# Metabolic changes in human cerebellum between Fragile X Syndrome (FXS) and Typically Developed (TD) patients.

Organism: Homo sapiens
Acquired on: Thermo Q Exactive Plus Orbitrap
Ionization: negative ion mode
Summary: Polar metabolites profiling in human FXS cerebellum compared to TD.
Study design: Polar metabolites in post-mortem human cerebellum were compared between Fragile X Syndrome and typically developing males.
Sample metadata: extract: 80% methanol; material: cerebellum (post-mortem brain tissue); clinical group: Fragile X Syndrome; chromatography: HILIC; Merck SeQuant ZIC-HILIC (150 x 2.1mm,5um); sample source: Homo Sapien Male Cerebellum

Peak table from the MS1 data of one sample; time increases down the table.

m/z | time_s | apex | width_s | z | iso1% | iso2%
133.991 | 62 | 2.0e5 | 16 | - | - | -
82.953 | 62 | 2.6e4 | 12 | - | - | -
169.086 | 64 | 2.0e4 | 31 | - | - | -
82.028 | 67 | 1.3e5 | 6 | - | - | -
100.039 | 67 | 3.4e4 | 59 | - | - | -
131.070 | 67 | 2.5e4 | 25 | - | - | -
250.037 | 67 | 2.1e4 | 4 | - | - | -
116.034 | 67 | 1.9e4 | 9 | - | - | -
93.016 | 67 | 1.8e4 | 12 | - | - | -
187.133 | 67 | 1.7e4 | 7 | - | - | -
131.035 | 68 | 7.0e4 | 6 | - | - | -
202.073 | 68 | 2.6e4 | 6 | - | - | -
107.925 | 70 | 2.2e4 | 18 | - | - | -
189.131 | 70 | 1.7e4 | 10 | - | - | -
133.065 | 71 | 2.1e4 | 29 | - | - | -
96.968 | 73 | 2.7e4 | 81 | - | - | -
213.149 | 73 | 2.5e4 | 12 | - | - | -
138.019 | 73 | 2.3e4 | 79 | - | - | -
213.143 | 73 | 2.2e4 | 53 | - | - | -
93.000 | 73 | 2.0e4 | 22 | - | - | -
116.070 | 73 | 1.9e4 | 18 | - | - | -
170.081 | 73 | 1.9e4 | 28 | - | - | -
146.060 | 73 | 1.7e4 | 9 | - | - | -
150.001 | 73 | 1.7e4 | 6 | - | - | -
87.044 | 74 | 1.2e5 | 79 | - | - | -
225.089 | 74 | 2.9e4 | 11 | - | - | -
97.028 | 74 | 2.2e4 | 7 | - | - | -
127.050 | 74 | 2.0e4 | 9 | - | - | -
168.102 | 74 | 1.9e4 | 40 | - | - | -
151.039 | 76 | 2.6e4 | 95 | - | - | -
156.920 | 76 | 2.4e4 | 60 | - | - | -
158.892 | 76 | 2.3e4 | 29 | - | - | -
84.008 | 77 | 1.8e5 | 7 | - | - | -
131.035 | 77 | 9.3e4 | 9 | - | - | -
118.040 | 77 | 7.3e4 | 18 | - | - | -
189.077 | 77 | 5.0e4 | 19 | - | - | -
198.078 | 77 | 4.5e4 | 10 | - | - | -
187.062 | 77 | 3.6e4 | 16 | - | - | -
133.040 | 77 | 3.4e4 | 7 | - | - | -
191.093 | 77 | 2.9e4 | 6 | - | - | -
164.082 | 77 | 2.4e4 | 7 | - | - | -
201.113 | 77 | 1.9e4 | 15 | - | - | -
270.216 | 77 | 1.8e4 | 9 | - | - | -
183.138 | 77 | 1.8e4 | 19 | - | - | -
214.072 | 78 | 2.2e4 | 12 | - | - | -
217.853 | 78 | 2.1e4 | 20 | - | - | -
153.991 | 78 | 2.0e4 | 12 | - | - | -
243.100 | 78 | 1.9e4 | 7 | - | - | -
122.035 | 81 | 8.0e4 | 31 | - | - | -
159.918 | 81 | 2.2e4 | 23 | - | - | -
156.066 | 81 | 2.0e4 | 22 | - | - | -
137.923 | 81 | 1.9e4 | 35 | - | - | -
127.039 | 83 | 1.7e4 | 7 | - | - | -
99.044 | 84 | 2.6e4 | 20 | - | - | -
93.000 | 84 | 1.9e4 | 10 | - | - | -
84.008 | 86 | 2.0e5 | 47 | - | - | -
131.035 | 86 | 1.0e5 | 4 | - | - | -
165.077 | 86 | 3.7e4 | 25 | - | - | -
161.082 | 86 | 3.2e4 | 6 | - | - | -
96.055 | 86 | 2.9e4 | 18 | - | - | -
146.035 | 86 | 2.7e4 | 4 | - | - | -
112.039 | 86 | 2.6e4 | 54 | - | - | -
153.030 | 86 | 2.3e4 | 6 | - | - | -
200.093 | 86 | 2.2e4 | 7 | - | - | -
111.044 | 86 | 1.9e4 | 64 | - | - | -
100.003 | 86 | 1.9e4 | 7 | - | - | -
189.131 | 87 | 1.9e4 | 6 | - | - | -
131.035 | 89 | 4.1e4 | 4 | - | - | -
204.913 | 89 | 2.4e4 | 73 | - | - | -
161.893 | 90 | 2.6e4 | 66 | - | - | -
134.894 | 92 | 1.9e5 | 50 | - | - | -
172.105 | 92 | 2.3e4 | 16 | - | - | -
113.023 | 92 | 1.9e4 | 35 | - | - | -
136.051 | 93 | 8.4e4 | 6 | - | - | -
71.012 | 93 | 3.5e4 | 97 | - | - | -
167.053 | 93 | 2.1e4 | 15 | - | - | -
155.070 | 93 | 2.1e4 | 9 | - | - | -
210.078 | 93 | 2.0e4 | 9 | - | - | -
133.040 | 93 | 2.0e4 | 7 | - | - | -
127.050 | 93 | 1.8e4 | 6 | - | - | -
131.035 | 95 | 5.2e4 | 6 | - | - | -
172.062 | 95 | 2.6e4 | 6 | - | - | -
93.016 | 95 | 2.3e4 | 40 | - | - | -
152.046 | 95 | 2.2e4 | 6 | - | - | -
139.050 | 95 | 2.0e4 | 6 | - | - | -
184.062 | 95 | 1.8e4 | 15 | - | - | -
160.051 | 95 | 1.8e4 | 6 | - | - | -
164.895 | 96 | 2.3e4 | 53 | - | - | -
116.070 | 96 | 1.8e4 | 13 | - | - | -
122.966 | 98 | 2.2e4 | 45 | - | - | -
169.086 | 98 | 2.1e4 | 34 | - | - | -
97.028 | 99 | 2.9e4 | 12 | - | - | -
124.000 | 100 | 2.4e4 | 19 | - | - | -
119.024 | 100 | 2.1e4 | 15 | - | - | -
133.065 | 100 | 2.1e4 | 18 | - | - | -
146.060 | 100 | 1.9e4 | 16 | - | - | -
132.056 | 102 | 1.4e5 | 7 | - | - | -
112.984 | 102 | 1.3e5 | 48 | - | - | -
213.149 | 102 | 2.7e4 | 12 | - | - | -
195.905 | 102 | 2.4e4 | 42 | - | - | -
190.073 | 102 | 2.3e4 | 6 | - | - | -
161.082 | 103 | 1.8e4 | 7 | - | - | -
131.035 | 105 | 7.6e4 | 19 | - | - | -
146.071 | 105 | 3.8e4 | 7 | - | - | -
172.062 | 105 | 3.5e4 | 6 | - | - | -
187.061 | 105 | 3.3e4 | 12 | - | - | -
149.046 | 105 | 3.1e4 | 6 | - | - | -
82.960 | 105 | 2.2e4 | 10 | - | - | -
210.078 | 105 | 2.2e4 | 6 | - | - | -
93.008 | 105 | 2.1e4 | 6 | - | - | -
170.081 | 105 | 1.8e4 | 6 | - | - | -
146.035 | 105 | 1.8e4 | 6 | - | - | -
118.932 | 106 | 3.1e4 | 45 | - | - | -
138.019 | 106 | 2.2e4 | 16 | - | - | -
144.066 | 106 | 1.8e4 | 6 | - | - | -
201.077 | 106 | 1.8e4 | 20 | - | - | -
183.138 | 108 | 2.2e4 | 7 | - | - | -
902.642 | 109 | 4.1e4 | 12 | - | - | -
130.086 | 109 | 2.5e4 | 15 | - | - | -
113.023 | 109 | 2.3e4 | 19 | - | - | -
122.024 | 109 | 1.9e4 | 28 | - | - | -
888.626 | 111 | 2.0e5 | 10 | 1 | 60 | -
806.547 | 111 | 1.3e5 | 10 | 1 | 45 | 19
112.039 | 111 | 2.5e4 | 31 | - | - | -
421.227 | 111 | 2.4e4 | 8 | - | - | -
91.021 | 112 | 1.7e5 | 50 | - | - | -
906.635 | 112 | 1.5e5 | 13 | 1 | 44 | 21
892.619 | 112 | 8.6e4 | 12 | 1 | 53 | 16
485.283 | 112 | 7.7e4 | 6 | 1 | 31 | 5
878.605 | 112 | 6.9e4 | 10 | 1 | 50 | -
814.562 | 112 | 5.7e4 | 12 | 1 | 50 | -
147.067 | 112 | 5.6e4 | 10 | - | - | -
918.635 | 112 | 5.1e4 | 10 | 1 | 58 | -
217.854 | 112 | 4.3e4 | 12 | - | - | -
932.653 | 112 | 4.2e4 | 9 | - | - | -
175.062 | 112 | 3.7e4 | 12 | - | - | -
822.543 | 112 | 3.6e4 | 7 | - | - | -
173.046 | 112 | 3.0e4 | 10 | - | - | -
189.077 | 112 | 2.7e4 | 12 | - | - | -
177.077 | 112 | 2.7e4 | 7 | - | - | -
903.646 | 112 | 2.7e4 | 7 | - | - | -
151.050 | 112 | 2.4e4 | 18 | - | - | -
279.164 | 112 | 2.3e4 | 12 | - | - | -
214.859 | 112 | 2.2e4 | 12 | - | - | -
916.657 | 112 | 2.1e4 | 10 | - | - | -
149.046 | 112 | 2.1e4 | 10 | - | - | -
294.831 | 112 | 1.9e4 | 12 | - | - | -
228.089 | 112 | 1.9e4 | 9 | - | - | -
425.110 | 112 | 3.1e4 | 13 | 1 | 40 | -
394.772 | 112 | 2.3e4 | 13 | - | - | -
835.535 | 114 | 1.9e5 | 10 | 1 | 46 | 27
393.769 | 114 | 1.7e5 | 10 | 2 | 49 | -
216.853 | 114 | 1.7e5 | 16 | - | - | -
834.531 | 114 | 1.7e5 | 10 | - | - | -
75.007 | 114 | 1.5e5 | 78 | - | - | -
760.515 | 114 | 7.3e4 | 12 | 1 | 41 | -
857.520 | 114 | 6.6e4 | 9 | 1 | 47 | -
883.536 | 114 | 5.6e4 | 10 | 1 | 62 | -
810.528 | 114 | 5.3e4 | 12 | - | - | -
812.546 | 114 | 5.2e4 | 9 | 1 | 48 | -
890.639 | 114 | 4.4e4 | 13 | - | - | -
416.761 | 114 | 4.4e4 | 7 | 2 | 72 | -
309.174 | 114 | 4.3e4 | 9 | 1 | 13 | -
411.094 | 114 | 3.5e4 | 10 | 1 | 29 | -
809.519 | 114 | 3.5e4 | 10 | - | - | -
863.567 | 114 | 3.2e4 | 9 | - | - | -
132.899 | 114 | 2.7e4 | 20 | - | - | -
87.618 | 114 | 2.4e4 | 12 | - | - | -
920.649 | 114 | 2.4e4 | 10 | - | - | -
213.149 | 114 | 2.4e4 | 9 | - | - | -
397.079 | 114 | 2.4e4 | 7 | - | - | -
861.550 | 114 | 2.4e4 | 9 | - | - | -
909.551 | 114 | 2.2e4 | 6 | - | - | -
808.513 | 114 | 2.2e4 | 6 | - | - | -
353.200 | 114 | 2.1e4 | 10 | - | - | -
91.930 | 114 | 2.1e4 | 7 | - | - | -
439.126 | 114 | 2.0e4 | 12 | 1 | 26 | -
156.066 | 114 | 1.9e4 | 28 | - | - | -
392.761 | 114 | 6.5e4 | 10 | 2 | 55 | -
283.138 | 114 | 2.3e4 | 10 | - | - | -
406.776 | 114 | 1.8e4 | 9 | - | - | -
239.060 | 115 | 4.2e4 | 22 | - | - | -
816.577 | 115 | 3.8e4 | 12 | 1 | 37 | -
309.153 | 115 | 3.5e4 | 9 | - | - | -
379.753 | 115 | 2.6e4 | 9 | - | - | -
833.520 | 115 | 2.0e4 | 6 | - | - | -
295.137 | 115 | 2.5e4 | 10 | - | - | -
337.133 | 115 | 2.0e4 | 7 | - | - | -
233.917 | 117 | 4.0e4 | 11 | - | - | -
82.953 | 117 | 2.4e4 | 69 | - | - | -
159.918 | 117 | 1.9e4 | 31 | - | - | -
93.000 | 117 | 1.9e4 | 12 | - | - | -
100.003 | 117 | 1.8e4 | 7 | - | - | -
811.533 | 117 | 1.8e4 | 13 | - | - | -
187.061 | 117 | 1.7e4 | 9 | - | - | -
313.079 | 117 | 2.1e4 | 14 | - | - | -
248.582 | 118 | 7.1e4 | 6 | - | - | -
110.035 | 118 | 2.5e4 | 12 | - | - | -
138.019 | 118 | 1.9e4 | 13 | - | - | -
269.131 | 118 | 4.4e4 | 7 | - | - | -
225.186 | 118 | 3.1e4 | 10 | - | - | -
252.074 | 118 | 2.1e4 | 7 | - | - | -
213.186 | 119 | 2.0e5 | 10 | 1 | 11 | -
249.078 | 119 | 2.0e4 | 7 | - | - | -
436.245 | 119 | 1.8e4 | 9 | - | - | -
248.080 | 120 | 1.7e5 | 9 | - | - | -
437.240 | 120 | 9.4e4 | 9 | 1 | 20 | -
241.072 | 120 | 5.8e4 | 9 | 2 | 24 | -
492.181 | 120 | 4.1e4 | 8 | - | - | -
223.028 | 120 | 1.8e4 | 26 | - | - | -
236.096 | 121 | 1.5e5 | 6 | 1 | 12 | -
87.044 | 121 | 1.2e5 | 28 | - | - | -
241.181 | 121 | 4.8e4 | 10 | - | - | -
200.173 | 121 | 4.7e4 | 9 | - | - | -
155.070 | 121 | 2.3e4 | 15 | - | - | -
197.154 | 121 | 2.2e4 | 16 | - | - | -
293.176 | 121 | 1.6e5 | 10 | 1 | 20 | -
249.149 | 121 | 3.2e4 | 19 | - | - | -
238.077 | 122 | 7.7e4 | 7 | - | - | -
220.147 | 122 | 3.2e4 | 7 | - | - | -
110.975 | 122 | 2.7e4 | 119 | - | - | -
97.028 | 122 | 2.5e4 | 12 | - | - | -
183.138 | 122 | 2.4e4 | 23 | - | - | -
234.064 | 122 | 1.8e4 | 4 | - | - | -
121.028 | 124 | 2.0e5 | 23 | - | - | -
269.139 | 124 | 1.2e5 | 7 | 1 | 13 | -
255.631 | 124 | 3.2e4 | 7 | - | - | -
168.102 | 124 | 2.6e4 | 19 | - | - | -
147.027 | 124 | 2.2e4 | 15 | - | - | -
170.081 | 124 | 2.1e4 | 6 | - | - | -
568.268 | 124 | 3.1e4 | 7 | 1 | 34 | -
256.101 | 124 | 1.9e4 | 5 | - | - | -
169.122 | 125 | 4.5e4 | 19 | - | - | -
211.133 | 125 | 4.2e4 | 15 | - | - | -
243.196 | 125 | 3.7e4 | 9 | - | - | -
130.050 | 125 | 2.6e4 | 38 | - | - | -
599.321 | 125 | 2.6e4 | 10 | - | - | -
187.133 | 125 | 2.2e4 | 9 | - | - | -
99.044 | 125 | 1.9e4 | 16 | - | - | -
114.935 | 125 | 1.8e4 | 6 | - | - | -
522.284 | 126 | 2.0e4 | 12 | - | - | -
101.059 | 127 | 1.3e5 | 38 | - | - | -
209.154 | 127 | 5.5e4 | 6 | - | - | -
201.906 | 127 | 4.2e4 | 29 | - | - | -
172.142 | 127 | 2.7e4 | 26 | - | - | -
238.870 | 127 | 1.9e4 | 6 | - | - | -
253.145 | 127 | 1.4e5 | 9 | 1 | 17 | -
236.078 | 127 | 4.9e4 | 8 | - | - | -
472.166 | 127 | 3.5e4 | 7 | 1 | 28 | -
330.092 | 128 | 7.6e4 | 7 | 1 | 17 | -
233.039 | 128 | 6.3e4 | 7 | - | - | -
155.070 | 128 | 2.2e4 | 34 | - | - | -
690.906 | 128 | 2.1e4 | 14 | 2 | 78 | -
195.905 | 128 | 2.1e4 | 13 | - | - | -
227.129 | 128 | 1.7e4 | 18 | - | - | -
619.289 | 129 | 2.2e4 | 9 | - | - | -
165.040 | 130 | 1.1e5 | 25 | - | - | -
94.029 | 130 | 2.8e4 | 50 | - | - | -
151.039 | 130 | 2.2e4 | 22 | - | - | -
243.899 | 130 | 1.0e5 | 19 | - | - | -
244.897 | 130 | 4.0e4 | 13 | - | - | -
107.024 | 131 | 2.0e5 | 4 | - | - | -
162.066 | 131 | 1.8e5 | 4 | - | - | -
189.077 | 131 | 1.8e5 | 4 | - | - | -
173.082 | 131 | 1.6e5 | 6 | - | - | -
146.071 | 131 | 1.4e5 | 4 | - | - | -
173.046 | 131 | 1.4e5 | 6 | - | - | -
177.077 | 131 | 1.4e5 | 4 | - | - | -
202.073 | 131 | 1.4e5 | 4 | - | - | -
138.066 | 131 | 1.3e5 | 6 | - | - | -
149.096 | 131 | 1.3e5 | 9 | - | - | -
187.062 | 131 | 1.3e5 | 6 | - | - | -
110.035 | 131 | 1.3e5 | 6 | - | - | -
114.018 | 131 | 1.2e5 | 6 | - | - | -
99.019 | 131 | 1.1e5 | 7 | - | - | -
161.046 | 131 | 1.1e5 | 6 | - | - | -
225.089 | 131 | 1.0e5 | 3 | - | - | -
111.055 | 131 | 1.0e5 | 6 | - | - | -
108.019 | 131 | 1.0e5 | 6 | - | - | -
121.040 | 131 | 9.7e4 | 7 | - | - | -
152.046 | 131 | 9.1e4 | 6 | - | - | -
137.035 | 131 | 8.9e4 | 7 | - | - | -
108.055 | 131 | 8.8e4 | 6 | - | - | -
96.055 | 131 | 8.8e4 | 6 | - | - | -
228.089 | 131 | 8.6e4 | 3 | - | - | -
203.093 | 131 | 8.6e4 | 4 | - | - | -
166.061 | 131 | 8.5e4 | 6 | - | - | -
134.071 | 131 | 8.4e4 | 4 | - | - | -
123.019 | 131 | 8.0e4 | 6 | - | - | -
125.034 | 131 | 8.0e4 | 6 | - | - | -
239.105 | 131 | 7.6e4 | 4 | - | - | -
237.089 | 131 | 7.5e4 | 4 | - | - | -
111.019 | 131 | 7.3e4 | 13 | - | - | -
224.094 | 131 | 6.2e4 | 4 | - | - | -
230.104 | 131 | 5.6e4 | 4 | - | - | -
97.039 | 131 | 5.4e4 | 7 | - | - | -
243.100 | 131 | 5.3e4 | 4 | - | - | -
151.050 | 131 | 5.1e4 | 4 | - | - | -
255.100 | 131 | 4.9e4 | 4 | - | - | -
113.034 | 131 | 4.8e4 | 4 | - | - | -
227.105 | 131 | 4.5e4 | 4 | - | - | -
139.050 | 131 | 4.1e4 | 4 | - | - | -
242.105 | 131 | 4.1e4 | 4 | - | - | -
115.050 | 131 | 3.9e4 | 9 | - | - | -
127.050 | 131 | 3.9e4 | 6 | - | - | -
232.084 | 131 | 3.5e4 | 4 | - | - | -
226.109 | 131 | 3.3e4 | 4 | - | - | -
269.115 | 131 | 3.2e4 | 4 | - | - | -
257.116 | 131 | 3.0e4 | 6 | - | - | -
223.073 | 131 | 2.9e4 | 2 | - | - | -
253.121 | 131 | 2.7e4 | 4 | - | - | -
201.113 | 131 | 2.5e4 | 12 | - | - | -
199.097 | 131 | 2.3e4 | 37 | - | - | -
221.081 | 131 | 2.3e4 | 6 | - | - | -
202.090 | 131 | 2.2e4 | 6 | - | - | -
254.104 | 131 | 2.2e4 | 4 | - | - | -
280.095 | 131 | 2.1e4 | 4 | - | - | -
137.923 | 131 | 2.1e4 | 19 | - | - | -
571.289 | 131 | 2.0e4 | 9 | - | - | -
227.093 | 131 | 2.0e4 | 4 | - | - | -
249.089 | 131 | 1.9e4 | 3 | - | - | -
85.998 | 134 | 9.0e4 | 28 | - | - | -
173.117 | 134 | 4.9e4 | 13 | - | - | -
245.895 | 134 | 4.9e4 | 17 | - | - | -
162.913 | 134 | 4.4e4 | 64 | - | - | -
132.899 | 134 | 2.7e4 | 12 | - | - | -
251.032 | 134 | 1.8e4 | 26 | - | - | -
93.016 | 136 | 2.1e4 | 12 | - | - | -
141.055 | 136 | 1.8e4 | 6 | - | - | -
186.114 | 137 | 2.2e4 | 9 | - | - | -
152.071 | 137 | 2.0e4 | 12 | - | - | -
271.985 | 137 | 1.8e4 | 7 | - | - | -
288.620 | 137 | 2.6e4 | 9 | 2 | 42 | -
242.176 | 139 | 1.8e5 | 6 | 1 | 17 | -
225.089 | 139 | 3.1e4 | 4 | - | - | -
748.929 | 139 | 2.6e4 | 10 | 2 | 63 | -
228.089 | 139 | 2.2e4 | 4 | - | - | -
146.060 | 139 | 1.8e4 | 7 | - | - | -
84.008 | 140 | 1.5e5 | 9 | - | - | -
246.075 | 140 | 3.4e4 | 6 | - | - | -
137.060 | 140 | 3.2e4 | 9 | - | - | -
138.909 | 140 | 2.9e4 | 26 | - | - | -
147.027 | 140 | 2.2e4 | 10 | - | - | -
771.932 | 141 | 8.7e4 | 13 | 2 | 84 | -
136.996 | 141 | 3.3e4 | 13 | - | - | -
786.450 | 141 | 3.3e4 | 10 | - | - | -
159.102 | 141 | 3.3e4 | 22 | - | - | -
243.171 | 141 | 2.3e4 | 8 | - | - | -
217.853 | 141 | 2.1e4 | 12 | - | - | -
207.012 | 143 | 6.1e4 | 7 | - | - | -
263.628 | 143 | 5.4e4 | 6 | 2 | 18 | -
185.027 | 143 | 4.2e4 | 7 | - | - | -
938.486 | 143 | 2.7e4 | 10 | 2 | 102 | -
255.247 | 143 | 2.0e4 | 202 | - | - | -
228.160 | 143 | 5.2e4 | 5 | - | - | -
488.125 | 143 | 3.8e4 | 7 | 1 | 28 | -
836.454 | 144 | 7.5e4 | 7 | 2 | 132 | -
97.028 | 144 | 3.1e4 | 6 | - | - | -
130.086 | 144 | 2.3e4 | 19 | - | - | -
385.052 | 145 | 8.6e4 | 4 | 1 | 21 | -
348.122 | 145 | 1.7e4 | 4 | - | - | -
171.067 | 146 | 1.8e5 | 7 | - | - | -
118.040 | 146 | 1.4e5 | 6 | - | - | -
112.984 | 146 | 1.4e5 | 16 | - | - | -
186.078 | 146 | 1.3e5 | 13 | - | - | -
247.047 | 146 | 1.2e5 | 6 | 2 | 29 | -
182.045 | 146 | 1.2e5 | 7 | - | - | -
101.944 | 146 | 9.3e4 | 7 | - | - | -
102.000 | 146 | 9.0e4 | 6 | - | - | -
318.084 | 146 | 8.1e4 | 6 | 2 | 48 | -
722.353 | 146 | 7.9e4 | 6 | 3 | 87 | -
916.473 | 146 | 7.5e4 | 4 | - | - | -
495.102 | 146 | 6.2e4 | 6 | - | - | -
141.066 | 146 | 5.2e4 | 6 | - | - | -
946.013 | 146 | 4.4e4 | 7 | - | - | -
138.066 | 146 | 4.3e4 | 7 | - | - | -
96.968 | 146 | 4.0e4 | 22 | - | - | -
229.155 | 146 | 3.8e4 | 6 | - | - | -
586.639 | 146 | 3.7e4 | 5 | 3 | 80 | -
785.948 | 146 | 3.4e4 | 12 | - | - | -
103.501 | 146 | 3.1e4 | 6 | - | - | -
715.022 | 146 | 3.0e4 | 7 | - | - | -
731.697 | 146 | 3.0e4 | 7 | - | - | -
135.044 | 146 | 2.8e4 | 31 | - | - | -
183.102 | 146 | 2.7e4 | 20 | - | - | -
101.942 | 146 | 2.3e4 | 6 | - | - | -
151.039 | 146 | 2.3e4 | 13 | - | - | -
101.998 | 146 | 2.3e4 | 9 | - | - | -
928.472 | 146 | 2.2e4 | 6 | - | - | -
226.109 | 146 | 2.2e4 | 26 | - | - | -
116.070 | 146 | 2.1e4 | 9 | - | - | -
224.094 | 146 | 2.0e4 | 12 | - | - | -
236.093 | 146 | 1.9e5 | 4 | 1 | 19 | -
637.177 | 146 | 1.2e5 | 4 | 1 | 29 | -
225.089 | 146 | 4.9e4 | 5 | - | - | -
228.089 | 146 | 3.8e4 | 4 | - | - | -
309.102 | 146 | 2.4e4 | 6 | - | - | -
614.538 | 146 | 2.4e4 | 4 | - | - | -
717.694 | 147 | 1.6e5 | 7 | 3 | 95 | -
926.486 | 147 | 1.4e5 | 9 | 2 | 130 | -
